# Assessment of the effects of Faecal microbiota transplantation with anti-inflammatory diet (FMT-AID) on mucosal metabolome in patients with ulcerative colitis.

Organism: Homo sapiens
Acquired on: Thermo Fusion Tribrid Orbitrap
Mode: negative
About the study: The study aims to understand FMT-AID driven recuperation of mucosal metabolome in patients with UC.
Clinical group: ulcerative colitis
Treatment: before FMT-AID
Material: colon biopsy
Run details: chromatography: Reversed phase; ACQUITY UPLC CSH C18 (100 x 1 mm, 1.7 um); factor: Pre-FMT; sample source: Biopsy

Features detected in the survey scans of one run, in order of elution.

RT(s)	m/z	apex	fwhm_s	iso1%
226	260.024	4.1e4	37	-
226	90.994	4.1e4	36	-
226	237.092	3.6e4	14	-
226	325.073	2.2e4	11	-
226	356.121	1.7e4	9	-
226	173.118	6.6e3	11	-
228	429.126	1.1e5	9	14
228	160.061	3.5e4	11	-
228	266.090	2.4e4	12	-
228	379.057	2.1e4	43	-
228	222.985	1.5e4	64	-
228	411.012	1.2e4	12	-
228	363.048	1.0e4	32	-
228	313.092	1.0e4	7	-
228	306.938	9.1e3	44	-
230	127.015	3.5e4	382	-
230	317.099	2.8e4	12	-
230	544.238	2.2e4	9	-
230	172.061	9.8e3	25	-
230	187.109	8.4e3	27	-
230	139.040	7.3e3	27	-
230	320.887	6.8e3	9	-
230	147.045	6.8e3	20	-
232	145.050	7.0e4	59	-
232	194.990	8.2e3	14	-
232	246.968	7.3e3	21	-
234	182.046	1.0e5	11	-
234	267.064	6.3e4	11	-
234	147.066	4.3e4	16	-
234	465.019	3.5e4	16	-
234	475.058	3.4e4	21	-
234	267.062	2.5e4	12	-
234	479.984	2.5e4	16	-
234	211.001	1.1e4	78	-
234	393.020	8.4e3	11	-
235	403.048	9.9e4	14	15
235	267.066	8.7e4	11	-
235	267.120	5.3e4	11	-
235	325.032	4.0e4	16	-
235	625.124	3.8e4	9	-
235	357.105	3.6e4	11	-
235	173.538	3.3e4	23	-
235	630.132	3.2e4	11	-
235	461.978	3.1e4	14	-
235	571.131	2.9e4	7	-
235	343.090	2.3e4	12	-
235	415.004	2.3e4	12	-
235	406.991	1.9e4	14	-
235	387.023	1.8e4	12	-
235	591.110	1.8e4	12	-
235	614.137	1.7e4	9	-
235	267.033	1.6e4	7	-
235	351.035	1.6e4	7	-
235	267.058	1.5e4	9	-
235	468.111	1.5e4	11	-
235	336.058	1.3e4	11	-
235	441.092	1.3e4	11	-
235	410.001	1.2e4	7	-
235	383.043	1.0e4	9	-
235	501.966	9.1e3	12	-
235	175.025	7.5e3	23	-
237	313.039	1.0e5	9	-
237	365.050	8.1e4	12	12
237	612.121	7.1e4	11	20
237	385.009	6.8e4	11	-
237	365.041	6.5e4	11	-
237	135.031	5.8e4	14	-
237	596.171	5.7e4	7	-
237	313.079	5.1e4	11	-
237	366.999	4.7e4	9	-
237	572.147	4.2e4	9	-
237	619.107	3.4e4	9	-
237	428.088	3.1e4	9	-
237	588.066	2.5e4	9	-
237	345.080	2.5e4	11	-
237	283.082	2.5e4	11	-
237	66.768	2.2e4	12	-
237	412.042	2.1e4	11	-
237	586.142	1.9e4	7	-
237	352.051	1.9e4	11	-
237	427.007	1.8e4	11	-
237	313.541	1.7e4	11	-
237	400.020	1.5e4	9	-
237	380.052	1.4e4	18	-
237	387.032	1.3e4	12	-
237	66.769	1.2e4	9	-
237	302.136	1.1e4	20	-
237	327.029	1.1e4	12	-
237	349.055	1.0e4	9	-
237	379.088	8.9e3	7	-
237	177.022	8.6e3	11	-
239	350.072	1.2e5	12	12
239	399.116	9.4e4	9	-
239	547.120	4.7e4	7	-
239	548.104	4.5e4	9	-
239	318.061	3.8e4	11	-
239	267.124	3.0e4	7	-
239	421.098	1.9e4	7	-
239	343.162	1.5e4	18	-
239	649.068	1.4e4	11	-
239	274.141	1.4e4	25	-
239	418.059	1.3e4	11	-
239	390.098	1.3e4	9	-
239	150.042	1.1e4	43	-
239	401.967	1.0e4	9	-
239	380.061	1.0e4	21	-
241	235.082	6.8e4	11	-
241	199.022	5.1e4	11	-
241	87.045	4.7e4	11	-
241	214.987	2.1e4	9	-
241	221.004	2.0e4	11	-
241	275.957	1.4e4	9	-
242	456.555	2.8e4	23	-
242	414.043	2.1e4	18	-
242	400.184	1.5e4	18	-
242	294.110	1.0e4	18	-
242	88.012	9.7e3	352	-
242	95.025	7.6e3	14	-
242	306.058	7.4e3	16	-
242	200.056	6.8e3	21	-
244	160.007	1.2e5	25	-
244	384.033	2.8e4	48	-
244	412.257	2.5e4	14	-
244	447.119	2.0e4	9	-
244	227.995	1.9e4	20	-
244	213.053	1.7e4	52	-
244	472.253	1.6e4	14	-
244	268.131	1.2e4	27	-
244	251.104	1.2e4	28	-
244	186.929	1.0e4	176	-
244	244.985	1.0e4	14	-
244	205.933	9.3e3	16	-
244	430.038	8.4e3	14	-
246	275.065	1.0e5	9	-
246	190.051	7.9e4	9	-
246	373.100	5.8e4	9	-
246	159.939	5.6e4	135	-
246	351.131	3.1e4	18	-
246	497.114	2.9e4	9	-
246	337.036	2.6e4	7	-
246	408.153	2.5e4	11	-
246	343.053	2.2e4	7	-
246	411.189	2.1e4	14	-
246	465.174	1.9e4	16	-
246	466.158	1.6e4	9	-
246	105.019	1.5e4	39	-
246	202.072	1.4e4	43	-
246	275.919	1.3e4	16	-
246	419.988	1.0e4	11	-
246	438.163	9.6e3	14	-
246	410.032	9.1e3	12	-
246	215.140	8.0e3	16	-
246	391.900	7.4e3	14	-
246	280.938	6.7e3	14	-
248	369.131	6.0e4	9	-
248	266.090	5.3e4	7	-
248	300.120	3.2e4	9	-
248	351.087	2.3e4	9	-
248	434.072	2.2e4	27	-
248	180.053	1.9e4	9	-
248	409.137	1.7e4	9	-
248	355.235	1.7e4	14	-
248	452.168	1.1e4	9	-
248	457.057	1.0e4	14	-
248	495.980	9.4e3	12	-
248	241.892	9.3e3	14	-
248	373.173	8.9e3	25	-
248	246.968	8.4e3	12	-
248	248.900	7.2e3	11	-
248	221.030	7.2e3	23	-
250	316.061	6.3e4	11	-
250	315.084	4.5e4	11	-
250	142.051	3.4e4	462	-
250	475.132	3.2e4	9	-
250	222.041	3.1e4	9	-
250	319.066	2.6e4	7	-
250	230.956	2.5e4	85	-
250	325.066	2.2e4	9	-
250	295.094	2.0e4	7	-
250	389.030	2.0e4	9	-
250	332.074	1.8e4	12	-
250	425.577	1.7e4	12	-
250	308.162	1.5e4	18	-
250	137.035	1.0e4	16	-
250	237.930	1.0e4	14	-
250	228.997	9.8e3	50	-
250	495.185	9.5e3	18	-
250	375.878	9.1e3	12	-
250	667.093	8.6e3	14	-
250	189.040	8.1e3	11	-
250	90.997	7.6e3	20	-
250	227.894	7.6e3	12	-
250	142.929	5.9e3	11	-
251	231.045	4.1e4	9	-
251	347.110	2.3e4	9	-
251	375.014	1.8e4	14	-
251	591.180	1.4e4	7	-
251	196.985	1.3e4	77	-
251	309.109	1.3e4	12	-
251	402.000	1.2e4	12	-
